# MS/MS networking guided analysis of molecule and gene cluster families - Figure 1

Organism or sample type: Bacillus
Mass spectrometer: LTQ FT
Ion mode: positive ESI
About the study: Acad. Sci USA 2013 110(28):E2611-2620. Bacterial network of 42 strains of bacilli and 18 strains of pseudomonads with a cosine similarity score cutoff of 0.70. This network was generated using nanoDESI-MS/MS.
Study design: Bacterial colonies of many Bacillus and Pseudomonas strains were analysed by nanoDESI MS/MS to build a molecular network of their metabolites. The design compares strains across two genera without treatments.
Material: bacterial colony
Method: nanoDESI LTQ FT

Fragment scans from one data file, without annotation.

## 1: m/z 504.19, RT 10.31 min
Intense, over 30%: 180.1510, 342.2407, 485.3798, 486.2165 | Moderate, 5 to 30%: 162.1775, 166.1596, 306.2962, 324.1596, 444.3070, 459.2591, 467.5400, 468.2589, 487.1683, 494.0716, 495.0496, 495.7850 | Faint, up to 5%: 222.1377, 288.2005, 322.8190, 359.1262, 369.1758, 370.4573, 371.3279, 372.3522, 373.3138, 383.0866, 384.2594, 387.2118, 388.3446, 441.3441, 442.3421, 445.2221, 446.0793, 460.3048, 469.2512, 489.4582

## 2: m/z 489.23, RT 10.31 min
Intense, over 30%: 470.3485, 471.2765, 480.0598 | Moderate, 5 to 30%: 245.2782, 247.0460, 261.2824, 262.2973, 272.3063, 300.1433, 326.3777, 327.2504, 341.1863, 342.2224, 357.2406, 358.2325, 360.2635, 368.1949, 369.2120, 372.2757, 375.2251, 389.2214, 398.2145, 399.2180, 406.8301, 413.1680, 414.1884, 427.3822, 429.3604, 435.2416, 444.2625, 445.2123, 452.2034, 453.2720, 472.2836, 473.2867, 479.1198

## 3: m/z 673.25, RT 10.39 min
Intense, over 30%: 331.2049, 510.2923, 654.1692, 655.3195, 656.3481 | Moderate, 5 to 30%: 330.0807, 347.1847, 348.3397, 411.1351, 467.2480, 491.1862, 492.4652, 493.2869, 509.5062, 511.2874, 525.3361, 526.3392, 527.3462, 528.5778, 541.4037, 542.4245, 552.3036, 581.1295, 582.0980, 599.7255, 613.3150, 628.4537, 629.3839, 636.2855, 637.3506, 644.6122, 649.7538, 651.1760, 660.1324, 662.7675, 663.6433

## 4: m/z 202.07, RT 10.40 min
Intense, over 30%: 142.0580 | Moderate, 5 to 30%: 83.0535, 112.1097, 120.1424, 137.9370, 143.0591, 155.1644, 156.1530, 183.1826, 184.1368, 185.2041 | Faint, up to 5%: 74.1079, 109.0369, 113.0429, 118.0790, 137.1746, 145.1034, 159.2089, 166.1133

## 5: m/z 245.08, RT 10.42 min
Intense, over 30%: 112.1347, 226.1577, 227.1418, 229.2270 | Moderate, 5 to 30%: 147.1130, 184.2121, 185.2084, 189.0929, 198.1814, 199.1707, 200.2364, 209.1470, 221.9144, 228.0818, 235.0867, 235.9268 | Faint, up to 5%: 154.1875, 167.0853, 169.1188, 171.1242, 172.0761, 201.2112, 203.2374, 208.2115, 217.1892, 221.0378, 223.1786, 230.1815, 236.7272, 238.8646

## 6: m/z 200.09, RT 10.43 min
Intense, over 30%: 136.1142, 154.1140, 182.0733, 183.1336 | Moderate, 5 to 30%: 81.0581, 127.1528, 147.0535, 155.1819, 156.1192, 159.0739, 165.1535, 181.1602 | Faint, up to 5%: 119.0883, 123.1148, 137.1797, 158.0199, 163.2060, 172.1628, 177.0795

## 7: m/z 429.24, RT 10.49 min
Intense, over 30%: 410.2458, 411.2713, 419.1286 | Moderate, 5 to 30%: 249.1818, 266.1815, 267.2006, 296.1537, 297.2343, 301.1942, 315.2084, 316.2379, 317.2967, 329.1943, 331.2708, 338.1729, 339.2825, 340.3038, 341.1757, 347.3723, 354.3143, 355.1678, 367.2077, 368.1362, 369.2267, 382.4222, 383.2389, 384.2406, 385.2180, 392.2253, 393.2181, 398.3917, 412.2279, 413.4508, 416.3656, 419.8014, 420.4425

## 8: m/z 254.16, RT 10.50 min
Intense, over 30%: 194.1240, 195.1643, 237.1841 | Moderate, 5 to 30%: 235.1493, 236.1502 | Faint, up to 5%: 166.1892, 207.2030, 208.2451, 212.2630, 220.0996

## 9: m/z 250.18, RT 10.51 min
Intense, over 30%: 231.1230, 232.0975 | Moderate, 5 to 30%: 110.0491, 118.1445, 148.0240, 166.1557, 178.1480, 182.1734, 189.1846, 190.1642, 194.1422, 203.1788, 204.1896, 205.2203, 206.1816, 212.9516, 220.0626, 233.2257, 234.1953 | Faint, up to 5%: 119.0954, 120.1326, 122.0548, 132.1325, 138.1672, 150.1390, 152.1703, 159.1654, 162.0775, 163.1709, 191.1249, 192.1028, 193.0110, 214.2028, 219.1665, 221.2805, 240.2390

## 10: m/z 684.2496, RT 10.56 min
Intense, over 30%: 343.1445, 353.2922, 434.0879, 434.7961, 515.3195, 666.7822, 667.6315, 668.4906 | Moderate, 5 to 30%: 344.2637, 365.0829, 429.0774, 459.2096, 486.3724, 505.3356, 506.2473, 514.4370, 516.6530, 524.2654, 525.0589, 527.3005, 539.4013, 540.2273, 564.2496, 570.5668, 596.4882, 603.8359, 604.9738, 638.9758, 641.3455, 642.3534, 649.2533, 650.3340, 664.7471, 669.3967, 676.1694, 677.4147

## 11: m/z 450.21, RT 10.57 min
Intense, over 30%: 180.0842, 223.0225, 381.1501, 402.9906, 431.2675, 432.2729 | Moderate, 5 to 30%: 162.1250, 224.0850, 271.2973, 318.2643, 330.3000, 359.7622, 365.1594, 382.1897, 389.3388, 403.9678, 405.3508, 413.2211, 414.3061, 433.2281, 440.4669 | Faint, up to 5%: 163.1491, 281.2695, 285.2495, 287.1921, 288.2274, 289.0950, 302.2467, 335.3393, 342.3438, 343.1934, 345.1821, 366.3354, 395.3290, 415.3834, 437.9901

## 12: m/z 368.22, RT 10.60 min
Intense, over 30%: 140.0411, 180.0630, 205.0760, 307.1407, 349.1015, 350.1944, 351.2732 | Moderate, 5 to 30%: 181.1348, 200.2155, 203.0591, 204.1629, 209.1776, 210.1605, 226.2829, 247.1691, 253.1868, 254.1946, 255.1729, 274.9969, 277.1768, 278.1343, 279.1513, 280.3414, 286.2584, 287.3567, 305.2234, 306.1593, 308.2063, 321.2242, 322.3817, 323.3151, 331.1316, 332.3007, 338.2490, 339.1197, 360.3761

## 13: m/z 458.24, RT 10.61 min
Intense, over 30%: 439.2601, 440.3096 | Moderate, 5 to 30%: 294.2798, 295.2076, 309.2414, 310.3152, 311.2825, 313.3015, 325.3386, 327.2193, 329.3165, 330.2629, 337.3160, 342.3670, 345.4066, 356.3193, 360.4210, 367.2464, 369.2806, 373.3116, 376.3530, 386.2660, 395.2999, 397.2799, 398.3895, 411.2431, 413.3376, 414.2808, 421.1790, 422.2588, 427.3607, 441.3188, 448.3188, 448.9743 | Faint, up to 5%: 318.9505, 403.3713

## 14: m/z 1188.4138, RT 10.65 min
Intense, over 30%: 1029.4094, 1131.4631, 1171.5289 | Moderate, 5 to 30%: 472.3093, 685.2662, 686.0845, 705.2424, 849.3844, 866.7084, 867.5336, 916.4041, 951.4108, 964.4797, 965.9362, 967.4142, 1006.5831, 1011.2129, 1028.3309, 1038.3240, 1069.6459, 1071.2362, 1091.7323, 1097.2926, 1107.7137, 1130.6086, 1160.1913, 1172.6536, 1173.4580 | Faint, up to 5%: 433.1409, 615.4268, 637.1303, 753.4802, 1052.6047, 1090.6235, 1146.6461, 1170.0192

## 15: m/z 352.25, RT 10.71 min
Intense, over 30%: 237.0710, 238.0816, 333.2150 | Moderate, 5 to 30%: 194.1931, 219.1098, 220.1602, 239.0794, 261.9818, 263.2198, 272.2377, 274.9573, 305.3276, 307.2281, 308.1456, 315.2495, 316.2250, 334.3553, 335.3489, 343.8908 | Faint, up to 5%: 123.9803, 180.1541, 188.9432, 205.2094, 209.1470, 210.1024, 226.1698, 253.1620, 261.1649, 278.7012, 289.3245, 291.2739, 292.1879, 306.3716, 309.1644, 323.1547, 329.2718

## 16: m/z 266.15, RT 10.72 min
Intense, over 30%: 122.1415, 247.1437, 248.1298 | Moderate, 5 to 30%: 120.1422, 136.1199, 144.0976, 166.2057, 177.1079, 205.1621, 206.2181, 219.1496, 220.1205, 221.1735, 236.1387, 249.2488, 256.1118, 256.9377, 257.9012 | Faint, up to 5%: 134.1271, 145.1591, 175.1854, 176.1929, 178.1284, 183.0733, 184.0287, 185.1303, 196.8363, 202.2276, 203.2415, 222.2309, 223.0712, 224.0867, 229.2487, 237.1960, 238.2092, 250.8549

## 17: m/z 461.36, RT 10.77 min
Intense, over 30%: 442.3024, 443.2743, 451.5020 | Moderate, 5 to 30%: 233.2888, 272.2940, 290.3362, 298.2848, 299.3245, 313.2381, 314.2532, 329.1796, 330.2612, 340.2637, 341.2813, 343.3223, 345.2195, 347.2823, 361.2272, 370.1110, 371.1637, 372.4015, 388.0817, 393.3158, 395.7551, 396.3901, 398.3604, 400.2839, 401.2410, 402.3915, 414.4889, 415.2747, 416.2487, 424.2120, 425.2888, 444.4290, 452.4868

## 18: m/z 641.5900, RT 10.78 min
Intense, over 30%: 467.2154, 578.2578, 596.3298, 622.2906, 623.2949 | Moderate, 5 to 30%: 365.1424, 468.1366, 475.2809, 478.2291, 479.2772, 491.1856, 493.2890, 494.2425, 509.3018, 510.3854, 511.3697, 512.2903, 520.2405, 521.2819, 525.1298, 526.2991, 527.4717, 528.3822, 550.1741, 552.2921, 554.4486, 568.2249, 579.3638, 583.5591, 595.3710, 597.2678, 598.3008, 604.3314, 624.3207, 631.5347, 632.2926

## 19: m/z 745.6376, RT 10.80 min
Intense, over 30%: 527.2371, 555.0541, 581.3749, 726.4054, 727.3322, 728.3014, 735.8561 | Moderate, 5 to 30%: 338.3433, 403.1282, 509.2846, 516.4434, 545.8668, 563.1044, 573.1316, 574.4727, 582.2421, 583.3107, 624.7892, 630.6177, 654.8337, 659.2474, 670.6101, 671.2971, 672.2175, 686.2290, 688.2609, 700.4524, 701.4888, 702.3602, 710.3633, 713.4120, 723.4110, 729.3074, 732.9730, 737.0286, 745.6365

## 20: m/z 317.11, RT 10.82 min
Intense, over 30%: 272.1931, 272.9590, 298.2292, 299.1985, 300.3105, 307.7744 | Moderate, 5 to 30%: 147.1354, 180.1519, 181.1773, 184.2090, 185.1852, 188.1696, 196.1674, 199.2331, 201.2021, 202.2102, 203.1960, 218.1687, 226.1498, 227.1976, 241.1210, 254.2466, 256.1539, 257.2312, 259.1786, 269.2971, 270.2736, 271.2801, 274.1746, 279.2543, 280.1002, 281.2330, 282.2444, 294.3670, 308.7057, 310.7480

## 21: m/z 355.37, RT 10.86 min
Intense, over 30%: 264.3182, 273.2342, 336.2278, 337.2261, 338.3173 | Moderate, 5 to 30%: 126.1410, 192.2182, 194.1885, 211.2700, 224.1496, 225.1857, 226.1698, 229.0980, 239.1227, 241.2858, 242.2229, 255.2975, 267.1906, 272.2742, 274.2333, 283.1549, 287.9949, 290.1843, 292.2379, 294.2008, 308.2897, 310.2883, 311.3448, 312.3064, 318.1406, 319.1812, 325.3083, 326.2201, 345.1774, 345.9946, 346.7186

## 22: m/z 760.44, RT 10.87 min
Intense, over 30%: 418.2817, 588.3112, 597.2534, 701.6672, 741.2876, 742.5173, 743.4521 | Moderate, 5 to 30%: 267.2675, 389.0822, 426.3102, 435.3810, 507.2935, 509.3640, 513.2528, 515.5908, 531.3217, 569.2545, 575.5305, 588.9325, 598.6528, 599.2843, 613.3864, 614.5223, 630.6042, 640.2811, 644.3184, 646.3393, 670.3759, 671.2036, 678.1700, 687.2916, 700.7656, 715.7921, 716.5046, 723.4573, 737.4158

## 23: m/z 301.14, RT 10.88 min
Intense, over 30%: 282.1879, 283.2029 | Moderate, 5 to 30%: 171.1813, 182.2330, 186.1526, 200.2244, 210.1390, 211.1523, 227.2284, 228.1894, 238.2101, 239.2332, 241.2479, 245.1380, 254.2567, 255.1916, 256.2343, 265.1477, 266.2059, 272.2083, 273.1603, 284.1720 | Faint, up to 5%: 116.1411, 129.1201, 166.1602, 168.1294, 209.1915, 212.1858, 213.2355, 222.2147, 226.2203, 229.2031, 237.2628, 240.1909, 257.2372, 264.1279

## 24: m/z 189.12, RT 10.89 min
Intense, over 30%: 126.0770, 129.0358, 142.1431, 143.1378, 146.1306, 171.1656, 172.2166 | Moderate, 5 to 30%: 72.0362, 105.0225, 112.0927, 117.1091, 123.9908, 130.1213, 144.1791, 147.1669, 153.0906, 154.1472, 170.1272 | Faint, up to 5%: 114.1177, 160.1474, 161.1518, 165.1755

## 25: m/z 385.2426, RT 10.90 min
Intense, over 30%: 236.1206, 254.1901, 366.1608, 367.2414, 368.1886 | Moderate, 5 to 30%: 140.1797, 153.1413, 162.0413, 169.1163, 180.1895, 205.2133, 226.1816, 237.1730, 239.2544, 241.3013, 252.0368, 253.1363, 255.1774, 264.2621, 269.2192, 271.1825, 272.1085, 273.1512, 287.1878, 294.0628, 311.3060, 322.2901, 323.2858, 324.3576, 325.3758, 339.4065, 340.2559, 341.2568, 349.2992, 350.3016, 375.4439

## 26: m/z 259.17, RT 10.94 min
Intense, over 30%: 129.0371, 213.1562, 222.2248, 240.1567, 241.0966 | Moderate, 5 to 30%: 115.1546, 140.1013, 144.1264, 168.0562, 169.1555, 178.1445, 195.0052, 197.2270, 199.1073, 212.1268, 214.1247, 215.2303, 223.1707, 242.1515 | Faint, up to 5%: 116.1414, 127.0901, 142.1523, 158.1512, 175.1609, 185.1017, 191.1920, 196.1081, 198.1720, 200.0713, 201.2173, 210.2419, 211.1690, 229.2839, 235.0719, 243.2192, 244.1873

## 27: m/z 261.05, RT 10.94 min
Intense, over 30%: 129.1344, 148.0790, 242.1281, 243.1715, 244.1145 | Moderate, 5 to 30%: 84.0444, 130.1608, 147.0862, 173.0570, 197.2289, 201.2344, 214.1862, 215.1849, 216.1750, 217.1743, 224.2693, 225.2603, 226.2619 | Faint, up to 5%: 114.9559, 116.1549, 132.1239, 136.1450, 159.1576, 171.2045, 175.1953, 186.2357, 190.0768, 193.1182, 200.1714, 213.1366, 218.2595, 227.2520, 233.2227

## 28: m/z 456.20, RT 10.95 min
Intense, over 30%: 438.2511 | Moderate, 5 to 30%: 180.0495, 276.1329, 325.3073, 347.1426, 437.2161, 439.2473, 446.0605, 447.0487 | Faint, up to 5%: 162.1671, 277.1577, 294.1863, 326.2952, 330.3093, 348.1928, 365.1474, 366.2961, 372.1786, 411.2716, 412.2364, 420.3390, 440.4907, 448.1601

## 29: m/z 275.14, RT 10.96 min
Intense, over 30%: 256.1603, 257.1652, 259.3192, 265.1470, 265.9194 | Moderate, 5 to 30%: 84.1123, 131.1036, 156.1336, 157.1598, 158.1796, 184.2199, 185.1330, 193.0847, 194.1320, 203.2001, 212.1159, 214.2238, 215.2369, 228.0732, 229.1600, 230.0919, 231.2672, 238.1153, 239.1084, 240.2375, 244.2666, 245.1837, 258.2401, 266.8280 | Faint, up to 5%: 199.1203, 201.1876, 207.2143, 217.2373, 225.8987, 251.9408, 268.1566

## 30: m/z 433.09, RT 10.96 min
Intense, over 30%: 207.1030, 365.1519, 387.1133, 414.2204, 415.1827 | Moderate, 5 to 30%: 147.0219, 267.1664, 271.1268, 272.1558, 300.2786, 301.1964, 302.1823, 313.2576, 319.2424, 327.1759, 353.1688, 388.2779, 396.1952, 397.2609, 416.2961, 423.0807, 424.0717, 424.9529 | Faint, up to 5%: 180.1028, 225.0906, 253.1916, 270.1681, 273.2416, 303.1506, 304.2452, 312.3418, 326.3597, 371.4578, 374.8959, 389.2927, 404.3586

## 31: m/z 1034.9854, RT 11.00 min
Intense, over 30%: 530.2037, 609.6735, 975.1174, 989.3658, 990.5751, 1015.7407, 1016.6232, 1017.3903 | Moderate, 5 to 30%: 667.8402, 689.2504, 692.3572, 709.5264, 738.4325, 766.9738, 774.2722, 778.2513, 791.0798, 797.4386, 803.5638, 812.3190, 851.0061, 852.1328, 863.8036, 876.3235, 885.0844, 908.2524, 916.4760, 919.3674, 920.9091, 933.2916, 971.5229, 978.8553, 991.4177, 1003.7926, 1007.6119, 1014.8038

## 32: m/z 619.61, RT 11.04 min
Intense, over 30%: 527.3098, 600.2802, 601.3062 | Moderate, 5 to 30%: 277.1745, 338.2386, 396.2137, 438.2361, 439.2843, 456.3224, 487.2722, 499.4309, 528.3778, 559.2273, 574.1414, 575.2838, 576.3236, 582.3682, 583.3380, 602.2659, 609.6566, 610.5982 | Faint, up to 5%: 440.2922, 455.2954, 457.3683, 458.3071, 471.2782, 472.4156, 488.3848, 489.5251, 500.5103, 504.4615, 505.4265, 507.3611, 537.7140, 557.4348, 603.2231

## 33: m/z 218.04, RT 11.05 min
Intense, over 30%: 199.1379, 200.0925 | Moderate, 5 to 30%: 129.0690, 144.1505, 157.1570, 158.1907, 171.1400, 172.1739, 173.1240, 175.2036, 182.2044, 201.1997 | Faint, up to 5%: 113.0289, 116.1477, 155.1517, 174.1806, 189.1776, 209.1915

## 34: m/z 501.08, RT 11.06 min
Intense, over 30%: 482.3015, 483.2446, 491.5606 | Moderate, 5 to 30%: 309.2686, 338.3161, 339.3135, 353.2846, 354.3425, 365.0842, 369.1307, 370.1646, 371.0660, 372.3553, 380.2691, 381.2625, 387.2418, 388.3525, 410.2905, 411.3427, 413.3099, 419.4619, 438.3163, 439.3060, 440.3394, 441.3050, 447.2522, 455.3536, 456.3557, 457.2645, 464.2736, 465.3016, 470.1863, 484.2076, 485.2282, 490.7538, 492.3965

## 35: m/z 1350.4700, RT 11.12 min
Intense, over 30%: 1331.6887 | Moderate, 5 to 30%: 496.2882, 521.6146, 602.1570, 727.0896, 750.4121, 770.1417, 772.3737, 846.2995, 912.2190, 971.4562, 1014.5104, 1025.3411, 1049.7727, 1068.6510, 1073.3063, 1127.8754, 1170.3555, 1178.2305, 1186.4305, 1187.6271, 1188.4828, 1198.7379, 1206.3590, 1222.4939, 1260.8408, 1290.7955, 1294.8845, 1306.8336, 1308.2180, 1309.8293, 1310.9912, 1326.4254, 1332.7410, 1333.6780, 1348.4918

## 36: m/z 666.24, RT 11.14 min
Intense, over 30%: 647.3845, 648.3168 | Moderate, 5 to 30%: 323.2275, 324.2881, 342.2499, 368.2627, 386.2948, 429.1726, 468.3778, 486.1057, 503.2084, 504.2304, 527.1827, 528.2181, 537.3319, 546.2679, 551.3277, 552.4856, 560.4576, 577.0603, 583.7671, 593.2765, 605.1371, 606.2839, 611.5087, 612.4855, 621.4406, 622.5936, 629.2947, 630.3288, 635.3369, 646.5641, 649.4512, 654.0961, 656.0548, 657.2295

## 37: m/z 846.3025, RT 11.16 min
Intense, over 30%: 596.4202, 829.4169, 830.4207, 831.5509 | Moderate, 5 to 30%: 325.2385, 343.2043, 434.3261, 488.1917, 505.4218, 506.2414, 515.2452, 515.8696, 527.2150, 547.4629, 585.6675, 597.3495, 619.4612, 621.2544, 650.0885, 666.4479, 669.4237, 677.2954, 685.2808, 687.4343, 718.4276, 728.3594, 732.3391, 749.5508, 758.3668, 787.8154, 789.3989, 803.3156, 804.4963, 805.4119, 813.3146, 817.0000

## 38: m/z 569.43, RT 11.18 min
Intense, over 30%: 509.2391, 550.2836, 551.2710, 559.4630 | Moderate, 5 to 30%: 226.0677, 347.0680, 387.4225, 389.3274, 406.0875, 407.2221, 408.1464, 438.3150, 439.4561, 448.5086, 450.1637, 453.4380, 454.4070, 455.4005, 469.3543, 471.2411, 478.1632, 487.4060, 494.4997, 496.2175, 498.4100, 507.2244, 508.1495, 510.2089, 522.5679, 524.4067, 525.3584, 532.3495, 537.9299, 539.0079, 552.2471, 560.3677

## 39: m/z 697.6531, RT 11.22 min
Intense, over 30%: 654.3942, 680.3309, 681.4052, 682.3342, 683.2854, 686.7076 | Moderate, 5 to 30%: 356.0656, 357.2489, 486.4469, 526.7257, 527.3705, 528.3541, 551.3560, 567.2115, 568.2866, 569.2534, 578.1516, 583.3768, 585.3440, 609.2450, 626.1737, 639.1925, 640.2829, 644.8048, 648.4622, 653.6656, 655.2731, 662.4894, 663.4994, 664.3964, 668.3019, 671.5504, 678.0108, 687.5464, 689.6285, 690.5721

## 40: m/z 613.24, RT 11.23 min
Intense, over 30%: 594.2931, 595.3269 | Moderate, 5 to 30%: 271.1025, 283.2216, 330.2698, 357.1500, 365.2712, 396.2892, 433.2456, 443.1741, 450.2643, 451.3464, 466.2669, 482.3156, 483.2516, 484.2887, 497.4203, 499.3806, 522.3281, 527.2214, 528.2618, 539.0553, 544.2085, 552.1934, 553.1540, 566.1066, 568.4203, 569.3446, 570.3522, 577.2992, 582.2602, 596.3330, 597.4194, 603.0840, 604.1398, 604.9614
